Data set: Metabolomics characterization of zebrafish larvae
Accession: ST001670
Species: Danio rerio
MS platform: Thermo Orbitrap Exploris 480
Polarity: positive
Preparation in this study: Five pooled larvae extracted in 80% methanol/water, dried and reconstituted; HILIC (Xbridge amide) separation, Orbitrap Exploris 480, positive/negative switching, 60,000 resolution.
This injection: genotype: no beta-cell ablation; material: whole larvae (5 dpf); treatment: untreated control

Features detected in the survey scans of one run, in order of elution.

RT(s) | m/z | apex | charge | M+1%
138 | 389.112 | 2.9e5 | - | -
138 | 473.265 | 2.8e5 | - | -
138 | 313.201 | 2.7e5 | - | -
138 | 249.185 | 2.5e5 | - | -
138 | 345.185 | 2.1e5 | - | -
138 | 293.175 | 2.1e5 | - | -
138 | 279.196 | 2.0e5 | - | -
138 | 274.084 | 1.7e5 | - | -
138 | 237.112 | 1.7e5 | - | -
138 | 483.250 | 1.6e5 | 1 | 32
138 | 209.117 | 1.5e5 | - | -
138 | 265.180 | 1.5e5 | - | -
138 | 255.196 | 1.4e5 | - | -
138 | 358.222 | 1.4e5 | - | -
138 | 286.238 | 1.1e5 | - | -
138 | 223.169 | 1.1e5 | - | -
138 | 399.251 | 1.1e5 | - | -
138 | 265.216 | 1.0e5 | - | -
138 | 397.201 | 9.8e4 | - | -
138 | 223.112 | 9.8e4 | - | -
138 | 297.123 | 9.2e4 | - | -
138 | 417.373 | 8.8e4 | - | -
138 | 376.192 | 8.1e4 | - | -
139 | 584.605 | 5.0e5 | - | -
139 | 250.180 | 4.6e5 | - | -
139 | 297.243 | 4.2e5 | 1 | 19
139 | 267.159 | 3.3e5 | - | -
139 | 288.217 | 2.7e5 | - | -
139 | 97.835 | 2.5e5 | - | -
139 | 269.175 | 2.5e5 | - | -
139 | 221.117 | 2.4e5 | - | -
139 | 187.126 | 2.4e5 | - | -
139 | 239.082 | 2.3e5 | - | -
139 | 222.103 | 2.1e5 | - | -
139 | 311.222 | 2.0e5 | - | -
139 | 299.185 | 1.9e5 | - | -
139 | 258.170 | 1.9e5 | - | -
139 | 307.190 | 1.8e5 | - | -
139 | 312.181 | 1.8e5 | - | -
139 | 241.180 | 1.7e5 | - | -
139 | 165.078 | 1.7e5 | - | -
139 | 334.053 | 1.6e5 | - | -
139 | 193.101 | 1.5e5 | - | -
139 | 119.084 | 1.4e5 | - | -
139 | 357.049 | 1.3e5 | - | -
139 | 308.207 | 1.1e5 | - | -
139 | 258.206 | 1.1e5 | - | -
139 | 366.249 | 1.1e5 | - | -
139 | 249.149 | 1.0e5 | - | -
139 | 278.184 | 1.0e5 | - | -
139 | 239.201 | 9.6e4 | - | -
139 | 846.443 | 9.4e4 | - | -
139 | 301.217 | 9.1e4 | - | -
139 | 302.160 | 8.7e4 | - | -
139 | 323.222 | 8.6e4 | - | -
139 | 321.206 | 8.4e4 | - | -
139 | 502.338 | 7.5e4 | - | -
139 | 256.154 | 1.4e5 | - | -
139 | 232.170 | 1.1e5 | - | -
140 | 426.306 | 3.3e5 | 1 | 33
140 | 302.150 | 2.7e5 | - | -
140 | 339.253 | 2.4e5 | - | -
140 | 235.169 | 1.9e5 | - | -
140 | 293.211 | 1.5e5 | - | -
140 | 310.238 | 1.2e5 | - | -
140 | 297.206 | 1.2e5 | - | -
140 | 232.137 | 1.2e5 | - | -
140 | 316.248 | 1.2e5 | - | -
140 | 283.227 | 1.1e5 | - | -
140 | 316.111 | 1.1e5 | - | -
140 | 270.170 | 1.1e5 | - | -
140 | 382.244 | 1.0e5 | - | -
140 | 315.253 | 1.0e5 | - | -
140 | 178.035 | 8.9e4 | - | -
140 | 351.216 | 7.8e4 | - | -
140 | 192.138 | 7.5e4 | - | -
141 | 166.086 | 7.2e5 | - | -
141 | 271.101 | 6.6e5 | 1 | 14
141 | 776.655 | 6.1e5 | - | -
141 | 294.227 | 5.5e5 | - | -
141 | 171.138 | 5.4e5 | - | -
141 | 270.243 | 4.9e5 | 1 | 17
141 | 279.232 | 4.8e5 | 1 | 21
141 | 242.211 | 3.7e5 | - | -
141 | 255.159 | 3.5e5 | - | -
141 | 256.227 | 3.1e5 | - | -
141 | 327.134 | 3.1e5 | - | -
141 | 253.180 | 2.7e5 | - | -
141 | 277.201 | 2.7e5 | - | -
141 | 271.190 | 2.6e5 | - | -
141 | 312.253 | 2.5e5 | - | -
141 | 272.186 | 2.4e5 | - | -
141 | 97.947 | 1.9e5 | - | -
141 | 253.144 | 1.9e5 | - | -
141 | 212.118 | 1.9e5 | - | -
141 | 251.164 | 1.8e5 | - | -
141 | 237.149 | 1.6e5 | - | -
141 | 332.279 | 1.6e5 | - | -
141 | 286.201 | 1.6e5 | - | -
141 | 330.227 | 1.5e5 | - | -
141 | 300.180 | 1.4e5 | - | -
141 | 279.159 | 1.3e5 | - | -
141 | 179.107 | 1.3e5 | - | -
141 | 158.154 | 1.3e5 | - | -
141 | 297.170 | 1.2e5 | - | -
141 | 318.228 | 1.2e5 | - | -
141 | 221.190 | 1.2e5 | - | -
141 | 285.080 | 1.1e5 | - | -
141 | 251.128 | 1.1e5 | - | -
141 | 759.629 | 1.1e5 | - | -
141 | 203.179 | 1.1e5 | - | -
141 | 321.243 | 1.0e5 | - | -
141 | 309.170 | 1.0e5 | - | -
141 | 345.247 | 9.7e4 | - | -
141 | 510.249 | 9.6e4 | - | -
141 | 298.201 | 9.5e4 | - | -
141 | 121.101 | 8.6e4 | - | -
141 | 332.170 | 8.3e4 | - | -
141 | 374.217 | 7.9e4 | - | -
141 | 284.186 | 7.5e4 | - | -
141 | 287.139 | 7.5e4 | - | -
141 | 337.237 | 7.4e4 | - | -
141 | 235.133 | 7.3e4 | - | -
141 | 356.280 | 7.7e5 | 1 | 25
141 | 294.243 | 4.6e5 | 1 | 20
141 | 211.169 | 4.0e5 | - | -
141 | 173.154 | 3.3e5 | - | -
141 | 193.159 | 3.3e5 | - | -
141 | 253.155 | 2.3e5 | - | -
141 | 291.195 | 2.3e5 | - | -
141 | 175.148 | 2.2e5 | - | -
141 | 331.130 | 1.5e5 | - | -
141 | 368.316 | 1.5e5 | - | -
141 | 351.238 | 1.4e5 | - | -
141 | 383.279 | 1.2e5 | - | -
141 | 332.235 | 1.2e5 | - | -
141 | 261.221 | 1.1e5 | - | -
141 | 240.196 | 1.1e5 | - | -
141 | 330.191 | 1.1e5 | - | -
141 | 265.144 | 1.1e5 | - | -
141 | 307.248 | 1.1e5 | - | -
141 | 338.163 | 9.5e4 | - | -
141 | 695.504 | 8.8e4 | - | -
141 | 326.232 | 8.7e4 | - | -
141 | 190.071 | 8.4e4 | - | -
141 | 292.227 | 8.1e4 | - | -
142 | 274.165 | 7.2e5 | 1 | 14
142 | 400.306 | 7.0e5 | 1 | 21
142 | 368.265 | 6.2e5 | 1 | 19
142 | 583.602 | 2.7e5 | - | -
142 | 278.248 | 2.2e5 | - | -
142 | 246.170 | 2.0e5 | - | -
142 | 277.237 | 2.0e5 | - | -
142 | 226.180 | 1.8e5 | - | -
142 | 193.122 | 1.6e5 | - | -
142 | 292.121 | 1.4e5 | - | -
142 | 350.305 | 1.3e5 | - | -
142 | 370.332 | 1.3e5 | - | -
142 | 239.139 | 1.2e5 | - | -
142 | 324.275 | 1.1e5 | - | -
142 | 418.236 | 1.1e5 | - | -
142 | 500.277 | 1.1e5 | - | -
142 | 546.364 | 9.7e4 | - | -
142 | 788.656 | 9.7e4 | - | -
142 | 773.645 | 7.8e4 | - | -
143 | 444.332 | 7.6e5 | 1 | 30
143 | 854.496 | 7.1e5 | 1 | 57
143 | 183.078 | 5.7e5 | - | -
143 | 463.131 | 5.6e5 | 1 | 46
143 | 775.652 | 3.9e5 | - | -
143 | 330.058 | 3.6e5 | - | -
143 | 279.093 | 2.4e5 | - | -
143 | 774.649 | 2.0e5 | - | -
143 | 239.128 | 1.7e5 | - | -
143 | 324.290 | 1.6e5 | - | -
143 | 179.143 | 1.6e5 | - | -
143 | 327.217 | 1.5e5 | - | -
143 | 237.185 | 1.4e5 | - | -
143 | 123.080 | 1.4e5 | - | -
143 | 248.059 | 1.3e5 | - | -
143 | 262.165 | 1.1e5 | - | -
143 | 153.091 | 1.1e5 | - | -
143 | 354.285 | 1.1e5 | - | -
143 | 295.154 | 9.2e4 | - | -
143 | 280.248 | 9.1e4 | - | -
143 | 163.112 | 9.1e4 | - | -
143 | 173.165 | 8.3e4 | - | -
143 | 224.063 | 8.1e4 | - | -
143 | 803.676 | 8.1e4 | - | -
143 | 758.625 | 7.7e4 | - | -
143 | 297.082 | 7.1e5 | 1 | 17
143 | 480.157 | 5.4e5 | 1 | 41
143 | 294.264 | 2.8e5 | - | -
143 | 291.253 | 2.7e5 | - | -
143 | 738.507 | 2.5e5 | 1 | 47
143 | 445.120 | 2.4e5 | 1 | 41
143 | 254.175 | 2.2e5 | - | -
143 | 302.196 | 2.2e5 | - | -
143 | 352.306 | 2.0e5 | - | -
143 | 322.078 | 1.9e5 | - | -
143 | 257.175 | 1.8e5 | - | -
143 | 179.064 | 1.5e5 | - | -
143 | 221.154 | 1.5e5 | - | -
143 | 310.222 | 1.5e5 | - | -
143 | 582.599 | 1.5e5 | - | -
143 | 293.196 | 1.5e5 | - | -
143 | 181.122 | 1.3e5 | - | -
143 | 400.233 | 1.3e5 | - | -
143 | 314.269 | 1.3e5 | - | -
143 | 316.175 | 1.1e5 | - | -
143 | 230.175 | 1.1e5 | - | -
143 | 161.132 | 1.1e5 | - | -
143 | 98.060 | 9.7e4 | - | -
143 | 320.207 | 9.6e4 | - | -
143 | 219.174 | 9.4e4 | - | -
143 | 229.180 | 9.1e4 | - | -
143 | 230.139 | 8.7e4 | - | -
143 | 868.513 | 8.6e4 | - | -
143 | 321.263 | 8.4e4 | - | -
144 | 223.064 | 7.0e5 | - | -
144 | 654.332 | 6.1e5 | 1 | 43
144 | 239.164 | 3.9e5 | - | -
144 | 308.280 | 3.1e5 | - | -
144 | 227.128 | 2.9e5 | - | -
144 | 637.306 | 2.5e5 | - | -
144 | 301.118 | 2.5e5 | - | -
144 | 269.138 | 2.4e5 | - | -
144 | 255.123 | 2.1e5 | - | -
144 | 440.358 | 1.8e5 | - | -
144 | 299.062 | 1.7e5 | - | -
144 | 396.332 | 1.7e5 | - | -
144 | 212.164 | 1.6e5 | - | -
144 | 207.138 | 1.5e5 | - | -
144 | 167.107 | 1.4e5 | - | -
144 | 284.222 | 1.4e5 | - | -
144 | 197.154 | 1.3e5 | - | -
144 | 522.249 | 1.3e5 | - | -
144 | 271.154 | 1.2e5 | - | -
144 | 341.196 | 1.2e5 | - | -
144 | 285.170 | 1.2e5 | - | -
144 | 335.279 | 1.2e5 | - | -
144 | 764.551 | 1.1e5 | - | -
144 | 227.201 | 1.1e5 | - | -
144 | 373.140 | 9.8e4 | - | -
144 | 167.055 | 9.5e4 | - | -
144 | 304.212 | 9.4e4 | - | -
144 | 370.295 | 9.4e4 | - | -
144 | 165.127 | 8.7e4 | - | -
144 | 149.045 | 8.6e4 | - | -
144 | 335.102 | 8.1e4 | - | -
144 | 271.202 | 7.6e4 | - | -
144 | 299.102 | 7.5e4 | - | -
145 | 260.149 | 1.8e5 | - | -
145 | 382.280 | 1.2e5 | - | -
146 | 620.437 | 6.2e5 | 1 | 35
146 | 200.165 | 6.0e5 | - | -
146 | 664.463 | 4.1e5 | - | -
146 | 708.489 | 2.6e5 | - | -
146 | 278.142 | 2.2e5 | - | -
146 | 484.384 | 2.0e5 | - | -
146 | 288.181 | 1.7e5 | - | -
146 | 286.165 | 1.6e5 | - | -
146 | 322.295 | 1.6e5 | - | -
146 | 225.148 | 1.3e5 | - | -
146 | 260.186 | 1.1e5 | - | -
146 | 311.185 | 1.1e5 | - | -
146 | 216.160 | 1.0e5 | - | -
146 | 315.180 | 7.9e4 | - | -
146 | 213.149 | 7.2e4 | - | -
146 | 272.149 | 4.5e5 | - | -
146 | 528.411 | 2.2e5 | 1 | 27
146 | 269.211 | 2.1e5 | - | -
146 | 263.164 | 2.0e5 | - | -
146 | 332.207 | 1.4e5 | - | -
146 | 243.159 | 1.4e5 | - | -
146 | 356.073 | 1.4e5 | - | -
146 | 244.154 | 1.3e5 | - | -
146 | 409.133 | 1.1e5 | - | -
146 | 244.227 | 9.9e4 | - | -
146 | 242.175 | 9.8e4 | - | -
146 | 366.194 | 8.5e4 | - | -
146 | 638.309 | 8.2e4 | - | -
146 | 195.102 | 7.4e4 | - | -
147 | 281.175 | 2.7e5 | - | -
147 | 832.512 | 2.1e5 | 1 | 47
147 | 292.158 | 2.0e5 | - | -
147 | 446.095 | 1.8e5 | - | -
147 | 213.112 | 1.8e5 | - | -
147 | 290.142 | 1.3e5 | - | -
147 | 231.123 | 1.2e5 | - | -
147 | 344.134 | 1.1e5 | - | -
147 | 500.379 | 1.1e5 | - | -
147 | 305.269 | 1.0e5 | - | -
147 | 169.122 | 7.3e4 | - | -
148 | 186.149 | 7.6e5 | 1 | 10
148 | 230.211 | 6.2e5 | 1 | 20
148 | 359.236 | 4.4e5 | - | -
148 | 316.212 | 3.8e5 | - | -
148 | 254.248 | 2.8e5 | - | -
148 | 324.238 | 2.7e5 | - | -
148 | 442.337 | 2.6e5 | - | -
148 | 97.065 | 2.3e5 | - | -
148 | 752.515 | 2.0e5 | 1 | 37
148 | 665.467 | 1.8e5 | - | -
148 | 335.294 | 1.8e5 | - | -
148 | 572.437 | 1.6e5 | - | -
148 | 318.191 | 1.5e5 | - | -
148 | 290.196 | 1.5e5 | - | -
148 | 616.463 | 1.5e5 | - | -
148 | 197.117 | 1.4e5 | - | -
148 | 202.144 | 1.4e5 | - | -
148 | 263.237 | 1.3e5 | - | -
148 | 180.102 | 1.2e5 | - | -
148 | 709.493 | 1.1e5 | - | -
148 | 77.038 | 1.1e5 | - | -
148 | 183.138 | 9.3e4 | - | -
148 | 219.138 | 9.1e4 | - | -
148 | 620.366 | 8.6e4 | - | -
148 | 399.326 | 5.2e5 | - | -
148 | 271.101 | 3.8e5 | - | -
148 | 208.170 | 2.2e5 | - | -
148 | 517.331 | 2.0e5 | 1 | 32
148 | 360.239 | 2.0e5 | - | -
148 | 788.667 | 1.3e5 | - | -
148 | 198.149 | 1.1e5 | - | -
148 | 734.541 | 1.1e5 | - | -
148 | 660.489 | 1.0e5 | - | -
148 | 796.543 | 1.0e5 | - | -
148 | 794.563 | 1.0e5 | - | -
148 | 317.113 | 9.8e4 | - | -
148 | 212.201 | 9.4e4 | - | -
148 | 840.570 | 9.0e4 | - | -
148 | 346.223 | 9.0e4 | - | -
148 | 690.514 | 8.9e4 | - | -
148 | 458.348 | 8.4e4 | - | -
148 | 346.187 | 8.3e4 | - | -
148 | 896.631 | 8.3e4 | - | -
148 | 706.510 | 8.0e4 | - | -
148 | 240.160 | 7.6e4 | - | -
148 | 523.372 | 7.4e4 | - | -
148 | 247.094 | 7.2e4 | - | -
149 | 313.085 | 2.0e5 | - | -
149 | 293.150 | 1.6e5 | - | -
149 | 272.222 | 1.4e5 | - | -
149 | 501.359 | 1.2e5 | - | -
150 | 290.160 | 3.7e5 | - | -
150 | 782.496 | 2.8e5 | 1 | 46
150 | 285.080 | 1.9e5 | - | -
150 | 464.283 | 1.0e5 | - | -
150 | 119.060 | 9.6e4 | - | -
150 | 329.196 | 8.4e4 | - | -
150 | 344.262 | 7.9e4 | - | -
150 | 898.544 | 4.2e5 | 1 | 49
150 | 77.039 | 3.4e5 | - | -
150 | 168.035 | 2.0e5 | - | -
150 | 195.138 | 1.9e5 | - | -
150 | 621.488 | 1.9e5 | 1 | 48
150 | 366.003 | 1.9e5 | - | -
150 | 193.101 | 1.8e5 | - | -
150 | 274.111 | 1.7e5 | - | -
150 | 304.082 | 1.7e5 | - | -
150 | 254.212 | 1.6e5 | - | -
150 | 229.191 | 1.6e5 | - | -
150 | 229.143 | 1.3e5 | - | -
150 | 792.517 | 1.3e5 | 1 | 60
150 | 264.196 | 1.2e5 | - | -
150 | 598.621 | 1.1e5 | - | -
150 | 177.127 | 1.0e5 | - | -
150 | 199.169 | 9.9e4 | - | -
150 | 369.206 | 9.3e4 | - | -
150 | 647.503 | 9.3e4 | - | -
150 | 579.318 | 8.7e4 | - | -
150 | 245.138 | 8.5e4 | - | -
150 | 152.040 | 8.2e4 | - | -
150 | 205.122 | 7.6e4 | - | -
151 | 384.296 | 6.8e5 | 1 | 21
151 | 303.073 | 4.0e5 | - | -
151 | 336.202 | 3.1e5 | - | -
151 | 198.185 | 3.0e5 | - | -
151 | 367.269 | 2.8e5 | - | -
151 | 319.068 | 2.7e5 | - | -
151 | 336.311 | 2.4e5 | - | -
151 | 832.585 | 2.2e5 | 1 | 51
151 | 241.143 | 1.9e5 | - | -
151 | 283.154 | 1.9e5 | - | -
151 | 863.635 | 1.8e5 | - | -
151 | 791.675 | 1.8e5 | - | -
151 | 274.201 | 1.7e5 | - | -
151 | 201.015 | 1.6e5 | - | -
151 | 249.170 | 1.5e5 | - | -
151 | 468.389 | 1.4e5 | - | -
151 | 89.835 | 1.4e5 | - | -
151 | 319.284 | 1.4e5 | - | -
151 | 181.159 | 1.3e5 | - | -
151 | 380.337 | 1.3e5 | - | -
151 | 556.442 | 1.2e5 | - | -
151 | 872.530 | 1.2e5 | - | -
151 | 358.223 | 1.1e5 | - | -
151 | 163.148 | 1.0e5 | - | -
151 | 424.363 | 1.0e5 | - | -
